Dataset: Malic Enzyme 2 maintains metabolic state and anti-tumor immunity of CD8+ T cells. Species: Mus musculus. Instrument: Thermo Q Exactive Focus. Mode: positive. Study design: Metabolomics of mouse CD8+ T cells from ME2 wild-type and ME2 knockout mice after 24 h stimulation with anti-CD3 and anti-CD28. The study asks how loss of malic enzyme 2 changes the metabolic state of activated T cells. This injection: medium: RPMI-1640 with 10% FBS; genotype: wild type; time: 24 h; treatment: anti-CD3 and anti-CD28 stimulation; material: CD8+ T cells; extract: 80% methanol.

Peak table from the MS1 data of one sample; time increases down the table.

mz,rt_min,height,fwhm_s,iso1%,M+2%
143.995,13.84,4.0e5,58,-,-
195.989,13.84,3.8e5,9,-,-
211.000,13.84,3.6e5,8,-,-
282.037,13.84,3.3e5,8,-,-
189.018,13.84,2.9e5,7,-,-
430.162,13.84,2.8e5,47,-,-
207.029,13.84,2.7e5,7,-,-
264.050,13.84,2.6e5,5,-,-
250.993,13.84,2.4e5,9,-,-
263.074,13.84,2.4e5,9,-,-
260.055,13.84,2.1e5,8,-,-
384.089,13.84,1.9e5,5,-,-
308.014,13.84,1.9e5,5,-,-
203.139,13.84,1.9e5,5,-,-
192.018,13.84,1.8e5,8,-,-
230.045,13.84,1.7e5,5,-,-
215.034,13.84,1.7e5,8,-,-
868.920,13.84,1.6e5,9,-,-
180.012,13.84,1.5e5,11,-,-
171.088,13.84,1.5e5,5,-,-
173.023,13.84,1.5e5,8,-,-
175.119,13.84,1.4e5,22,-,-
98.021,13.84,1.4e5,5,-,-
176.040,13.84,1.3e5,7,-,-
73.084,13.84,1.3e5,21,-,-
155.013,13.84,1.2e5,8,-,-
72.081,13.86,2.2e6,19,-,-
666.132,13.86,5.8e5,6,-,-
328.057,13.86,5.0e5,13,-,-
177.007,13.86,3.3e5,70,-,-
176.092,13.86,2.8e5,8,-,-
133.134,13.86,2.0e5,49,-,-
203.053,13.86,1.8e5,9,-,-
203.034,13.86,1.7e5,9,-,-
282.048,13.86,1.5e5,7,-,-
368.042,13.86,1.3e5,9,-,-
216.063,13.86,1.2e5,17,-,-
446.135,13.86,1.2e5,47,-,-
217.129,13.88,1.8e6,6,-,-
141.005,13.88,7.5e5,73,-,-
177.025,13.88,4.3e5,13,-,-
225.016,13.88,1.4e5,11,-,-
305.003,13.88,1.2e5,8,-,-
365.105,13.90,1.9e6,12,-,-
155.043,13.90,8.3e5,13,-,-
267.026,13.90,2.3e5,13,-,-
283.021,13.90,2.0e5,6,-,-
340.043,13.90,1.8e5,18,-,-
317.077,13.90,1.4e5,6,-,-
231.029,13.90,1.2e5,8,-,-
191.040,13.92,2.3e6,13,-,-
104.071,13.92,2.0e6,12,-,-
151.048,13.92,2.0e6,12,-,-
152.032,13.92,1.9e6,10,-,-
171.149,13.92,1.1e6,52,-,-
156.102,13.92,9.3e5,6,-,-
354.058,13.92,8.3e5,6,-,-
360.075,13.92,7.0e5,5,-,-
315.127,13.92,5.4e5,5,-,-
158.996,13.92,5.3e5,63,-,-
226.050,13.92,5.1e5,12,-,-
288.065,13.92,5.1e5,12,-,-
214.006,13.92,4.2e5,8,-,-
331.092,13.92,4.0e5,8,-,-
353.074,13.92,3.9e5,6,-,-
382.057,13.92,3.4e5,5,-,-
118.123,13.92,3.1e5,73,-,-
376.040,13.92,2.6e5,6,-,-
261.039,13.92,2.5e5,8,-,-
307.079,13.92,2.3e5,14,-,-
83.060,13.92,1.9e5,147,-,-
241.049,13.92,1.8e5,6,-,-
280.162,13.92,1.6e5,103,-,-
360.150,13.92,1.6e5,9,-,-
163.133,13.92,1.6e5,50,-,-
175.108,13.92,1.6e5,9,-,-
148.097,13.92,1.6e5,13,-,-
89.060,13.92,1.4e5,31,-,-
227.034,13.94,2.2e6,8,-,-
192.024,13.94,2.1e6,6,-,-
131.053,13.94,2.0e6,6,-,-
332.076,13.94,1.8e6,5,7,-
170.042,13.94,1.6e6,5,-,-
355.042,13.94,9.2e5,5,-,-
374.037,13.94,8.9e5,6,-,-
246.028,13.94,7.8e5,6,-,-
230.051,13.94,7.8e5,6,-,-
245.044,13.94,7.0e5,10,-,-
101.071,13.94,6.6e5,10,-,-
514.089,13.94,6.2e5,5,-,-
204.018,13.94,5.2e5,9,-,-
131.118,13.94,4.5e5,12,-,-
869.206,13.94,4.5e5,8,-,-
195.123,13.94,4.3e5,190,-,-
345.084,13.94,3.5e5,9,-,-
536.071,13.94,3.5e5,5,-,-
381.079,13.94,3.2e5,11,-,-
353.058,13.94,3.0e5,5,-,-
249.016,13.94,2.9e5,5,-,-
186.007,13.94,2.8e5,6,-,-
498.124,13.94,2.8e5,6,-,-
149.057,13.94,2.5e5,5,-,-
383.041,13.94,2.5e5,5,-,-
290.135,13.94,2.4e5,5,-,-
172.144,13.94,2.3e5,75,-,-
239.149,13.94,1.9e5,87,-,-
103.058,13.94,1.5e5,5,-,-
847.294,13.94,1.5e5,10,-,-
744.037,13.95,1.3e5,5,-,-
87.044,13.96,2.2e6,8,-,-
86.060,13.96,1.8e6,8,-,-
493.091,13.96,1.2e6,5,-,-
149.023,13.96,9.9e5,142,-,-
515.073,13.96,7.0e5,5,-,-
492.107,13.96,5.7e5,6,-,-
85.048,13.96,5.5e5,8,-,-
333.086,13.96,4.1e5,18,-,-
205.086,13.96,3.2e5,91,-,-
290.080,13.96,3.2e5,5,-,-
318.061,13.96,2.9e5,10,-,-
85.028,13.96,2.8e5,6,-,-
87.092,13.96,2.8e5,34,-,-
131.034,13.96,2.7e5,5,-,-
268.010,13.96,2.7e5,7,-,-
368.020,13.96,2.4e5,6,-,-
537.055,13.96,2.1e5,5,-,-
89.071,13.96,2.0e5,143,-,-
744.387,13.96,1.4e5,3,10,-
141.998,13.96,1.3e5,28,-,-
259.190,13.96,1.3e5,32,-,-
741.059,13.98,1.4e5,4,29,53
179.048,13.98,1.4e6,6,-,-
348.044,13.98,1.0e6,6,-,-
390.011,13.98,8.1e5,6,-,-
309.089,13.98,7.9e5,8,-,-
207.998,13.98,7.9e5,6,-,-
233.059,13.98,7.7e5,6,-,-
207.014,13.98,6.6e5,8,-,-
615.175,13.98,6.2e5,5,-,-
167.022,13.98,5.2e5,5,-,-
114.091,13.98,5.0e5,143,-,-
291.064,13.98,4.7e5,6,-,-
76.022,13.98,3.8e5,5,-,-
810.133,13.98,2.9e5,5,-,-
344.031,13.98,2.8e5,9,-,-
162.022,13.98,2.6e5,6,-,-
348.070,13.98,2.2e5,17,-,-
364.048,13.98,1.9e5,5,-,-
77.023,13.98,1.9e5,5,-,-
245.059,13.98,1.8e5,5,-,-
377.033,13.98,1.6e5,5,-,-
368.029,14.00,2.3e6,6,-,-
200.023,14.00,2.3e6,68,-,-
405.984,14.00,1.3e6,7,-,-
347.050,14.00,1.1e6,6,-,-
279.159,14.00,8.6e5,321,-,-
87.055,14.00,8.0e5,9,-,-
223.972,14.00,7.5e5,7,-,-
171.017,14.00,6.6e5,8,-,-
184.045,14.00,5.4e5,54,-,-
120.102,14.00,4.8e5,114,-,-
245.954,14.00,4.1e5,4,-,-
375.098,14.00,3.3e5,5,-,-
187.030,14.00,2.9e5,6,-,-
664.117,14.00,2.2e5,19,-,-
370.026,14.00,2.1e5,8,-,-
613.159,14.00,1.8e5,7,-,-
199.169,14.00,1.3e5,5,-,-
384.003,14.03,1.9e6,7,12,16
106.050,14.03,1.2e6,10,-,-
222.988,14.03,1.1e6,7,-,-
421.958,14.03,1.0e6,7,-,-
192.998,14.03,6.3e5,8,-,-
383.994,14.03,3.3e5,5,-,-
231.029,14.03,2.4e5,12,-,-
181.962,14.05,3.4e5,10,-,-
242.158,14.05,3.1e5,7,-,-
178.009,14.05,1.7e5,7,-,-
70.029,14.05,1.6e5,8,-,-
260.944,14.05,1.6e5,7,-,-
230.954,14.05,1.4e5,10,-,-
183.061,14.05,1.1e5,10,-,-
241.155,14.08,2.2e6,7,-,-
88.039,14.08,1.8e6,11,-,-
208.972,14.08,1.5e6,13,-,-
74.024,14.08,6.1e5,11,-,-
402.932,14.08,5.1e5,8,-,-
213.018,14.08,4.7e5,11,-,-
440.887,14.08,3.3e5,7,-,-
364.976,14.08,3.3e5,7,-,-
246.928,14.08,2.8e5,13,-,-
215.964,14.08,2.7e5,7,-,-
379.966,14.08,2.4e5,7,-,-
210.970,14.08,2.2e5,11,-,-
305.029,14.08,1.6e5,6,-,-
195.981,14.08,1.6e5,7,-,-
209.948,14.08,1.5e5,7,-,-
170.092,14.08,1.3e5,7,-,-
417.921,14.08,1.2e5,6,-,-
304.248,14.08,1.2e5,14,-,-
160.133,14.10,2.1e6,7,-,-
193.982,14.10,1.9e6,10,-,-
116.034,14.10,1.5e6,11,-,-
231.938,14.10,1.4e6,11,-,-
418.905,14.10,9.0e5,7,-,-
380.950,14.10,8.0e5,8,-,-
269.969,14.10,5.8e5,11,-,-
232.013,14.10,4.8e5,11,-,-
210.960,14.10,2.7e5,10,-,-
420.903,14.10,2.3e5,7,-,-
233.936,14.10,2.1e5,13,-,-
348.864,14.10,2.0e5,8,-,-
382.948,14.10,1.8e5,7,-,-
380.941,14.10,1.8e5,6,-,-
538.162,14.10,1.7e5,10,-,-
507.763,14.10,1.6e5,11,-,-
310.908,14.10,1.6e5,8,-,-
239.149,14.10,1.4e5,6,-,-
371.849,14.10,1.3e5,6,-,-
104.107,14.12,1.6e6,7,-,-
303.879,14.12,1.2e6,14,-,-
249.910,14.12,8.1e5,13,-,-
287.905,14.12,7.6e5,11,-,-
230.922,14.12,6.7e5,7,-,-
456.861,14.12,4.9e5,7,-,-
307.924,14.12,4.8e5,11,-,-
236.992,14.12,3.8e5,4,-,-
265.914,14.12,3.3e5,11,-,-
184.073,14.12,3.1e5,8,-,-
210.940,14.12,2.4e5,14,-,-
425.817,14.12,2.3e5,11,-,-
394.043,14.12,2.1e5,6,-,-
250.974,14.12,1.8e5,11,-,-
289.903,14.12,1.7e5,8,-,-
458.860,14.12,1.7e5,7,-,-
271.931,14.12,1.5e5,10,-,-
496.854,14.12,1.5e5,7,-,-
318.891,14.12,1.3e5,11,-,-
611.185,14.12,1.3e5,8,-,-
211.954,14.15,1.0e6,13,-,-
385.824,14.15,6.0e5,14,-,-
369.850,14.15,4.2e5,13,-,-
347.860,14.15,3.0e5,10,-,-
441.791,14.15,2.7e5,11,-,-
387.822,14.15,2.6e5,11,-,-
345.889,14.15,2.2e5,13,-,-
248.916,14.15,1.9e5,10,-,-
485.781,14.15,1.9e5,10,-,-
329.915,14.15,1.7e5,7,-,-
447.825,14.15,1.5e5,11,-,-
403.826,14.15,1.5e5,10,-,-
112.931,14.15,1.4e5,15,-,-
196.952,14.17,1.1e6,25,-,-
101.060,14.17,4.3e5,8,-,-
300.946,14.17,3.0e5,21,-,-
523.736,14.17,1.4e5,10,-,-
347.868,14.17,1.2e5,10,-,-
276.880,14.17,1.2e5,7,-,-
254.019,14.19,2.3e6,6,-,-
177.033,14.19,2.2e6,7,-,-
291.975,14.19,1.4e6,6,-,-
399.013,14.19,1.3e6,7,-,-
436.969,14.19,8.1e5,7,-,-
198.052,14.19,4.7e5,6,-,-
323.102,14.19,3.8e5,7,-,-
355.092,14.19,3.6e5,7,-,-
345.084,14.19,3.4e5,7,-,-
383.040,14.19,2.8e5,6,-,-
376.933,14.19,2.8e5,24,-,-
401.011,14.19,2.5e5,6,-,-
276.001,14.19,2.4e5,6,-,-
212.852,14.19,2.0e5,7,-,-
268.878,14.19,2.0e5,7,-,-
288.065,14.19,2.0e5,6,-,-
198.089,14.19,1.8e5,6,-,-
159.168,14.19,1.8e5,25,-,-
318.118,14.19,1.7e5,22,-,-
119.085,14.19,1.5e5,14,-,-
141.998,14.19,1.2e5,11,-,-
608.089,14.22,2.1e6,7,19,-
646.045,14.22,1.9e6,7,-,-
158.165,14.22,1.6e6,79,-,-
684.001,14.22,1.2e6,6,-,-
146.165,14.22,1.1e6,18,-,-
721.956,14.22,6.1e5,6,-,-
278.951,14.22,5.2e5,18,-,-
442.965,14.22,3.6e5,6,-,-
334.922,14.22,2.9e5,22,-,-
84.081,14.22,2.5e5,181,-,-
176.103,14.22,1.6e5,6,-,-
424.282,14.22,1.5e5,19,-,-
376.297,14.22,1.4e5,7,-,-
474.909,14.22,1.2e5,6,-,-
460.769,14.22,1.1e5,7,-,-
72.081,14.24,1.7e6,14,-,-
392.906,14.24,1.2e6,17,11,22
252.919,14.24,1.1e6,21,-,-
236.887,14.24,7.4e5,21,-,-
257.933,14.24,4.7e5,18,-,-
156.149,14.24,4.4e5,18,-,-
154.942,14.24,3.4e5,28,-,-
176.870,14.24,3.1e5,7,-,-
390.831,14.24,2.8e5,17,-,-
454.697,14.24,2.6e5,15,-,-
508.666,14.24,1.7e5,6,-,-
214.963,14.24,1.6e5,19,-,-
678.654,14.24,1.3e5,6,-,-
622.727,14.24,1.1e5,7,-,-
348.070,14.26,7.2e5,10,-,-
234.181,14.26,6.4e5,56,-,-
318.918,14.26,3.7e5,17,-,-
386.026,14.26,3.4e5,10,-,-
470.806,14.26,3.2e5,12,-,-
140.936,14.26,3.0e5,12,-,-
356.855,14.26,2.7e5,15,-,-
278.830,14.26,2.5e5,14,-,-
233.078,14.26,2.4e5,29,-,-
189.052,14.26,2.0e5,28,-,-
129.139,14.26,1.8e5,12,-,-
423.982,14.26,1.8e5,6,-,-
472.776,14.26,1.7e5,14,-,-
280.949,14.26,1.7e5,15,-,-
416.867,14.26,1.5e5,13,-,-
302.904,14.26,1.4e5,13,-,-
277.105,14.26,1.3e5,18,-,-
238.885,14.26,1.2e5,8,-,-
270.807,14.29,9.1e5,6,-,-
176.884,14.29,7.4e5,4,-,-
272.854,14.29,4.5e5,4,-,-
333.897,14.29,3.2e5,12,-,-
378.786,14.29,1.6e5,17,-,-
276.850,14.29,1.6e5,12,-,-
199.169,14.29,1.6e5,16,-,-
360.026,14.29,1.5e5,14,-,-
468.731,14.29,1.4e5,10,-,-
176.908,14.29,1.2e5,12,-,-
214.840,14.31,2.4e6,7,-,-
350.754,14.31,1.6e6,7,-,-
122.924,14.31,1.5e6,17,-,-
334.892,14.31,1.1e6,12,-,-
317.115,14.31,9.0e5,26,-,-
252.835,14.31,8.0e5,6,-,-
180.871,14.31,7.9e5,15,-,-
406.721,14.31,7.4e5,7,-,-
310.819,14.31,7.2e5,6,-,-
372.829,14.31,7.0e5,12,-,-
274.852,14.31,6.5e5,11,-,-
192.906,14.31,6.3e5,12,-,-
220.901,14.31,6.2e5,15,-,-
352.752,14.31,6.1e5,6,-,-
334.780,14.31,5.4e5,6,-,-
412.764,14.31,5.1e5,14,-,-
366.786,14.31,4.7e5,6,-,-
79.990,14.31,4.3e5,24,-,-
318.878,14.31,4.3e5,14,-,-
390.747,14.31,3.7e5,6,-,-
441.188,14.31,3.4e5,28,-,-
408.719,14.31,3.1e5,6,-,-
156.042,14.31,2.8e5,14,-,-
488.666,14.31,2.8e5,6,-,-
139.915,14.31,2.7e5,19,-,-
490.883,14.31,2.4e5,14,-,-
316.818,14.31,2.3e5,10,-,-
238.913,14.31,2.0e5,17,-,-
474.765,14.31,1.9e5,10,-,-
472.786,14.31,1.9e5,11,-,-
294.845,14.31,1.9e5,6,-,-
276.908,14.31,1.7e5,15,-,-
429.240,14.31,1.6e5,21,-,-
258.878,14.31,1.5e5,11,-,-
590.611,14.31,1.5e5,10,-,-
412.822,14.31,1.4e5,11,-,-
452.757,14.31,1.4e5,10,-,-
317.924,14.31,1.2e5,7,-,-
290.883,14.33,1.7e6,12,-,-
316.920,14.33,1.6e6,18,-,-
137.943,14.33,1.2e6,15,-,-
370.754,14.33,1.1e6,14,-,-
232.842,14.33,1.0e6,14,-,-
350.896,14.33,9.7e5,17,-,-
330.819,14.33,8.3e5,12,-,-
274.910,14.33,8.1e5,17,-,-
276.831,14.33,7.6e5,15,-,-
334.864,14.33,5.9e5,18,-,-
89.107,14.33,5.9e5,138,-,-
376.788,14.33,5.6e5,17,-,-
235.920,14.33,5.3e5,17,-,-
292.882,14.33,4.8e5,12,-,-
396.790,14.33,4.8e5,12,-,-
452.699,14.33,4.6e5,12,-,-
314.845,14.33,4.6e5,15,-,-
220.941,14.33,4.6e5,21,-,-
432.841,14.33,4.4e5,15,-,-
112.896,14.33,3.3e5,18,-,-
430.871,14.33,3.0e5,11,-,-
374.827,14.33,2.9e5,11,-,-
414.897,14.33,2.9e5,15,-,-
428.795,14.33,2.8e5,11,-,-
414.762,14.33,2.8e5,11,-,-
124.923,14.33,2.5e5,17,-,-
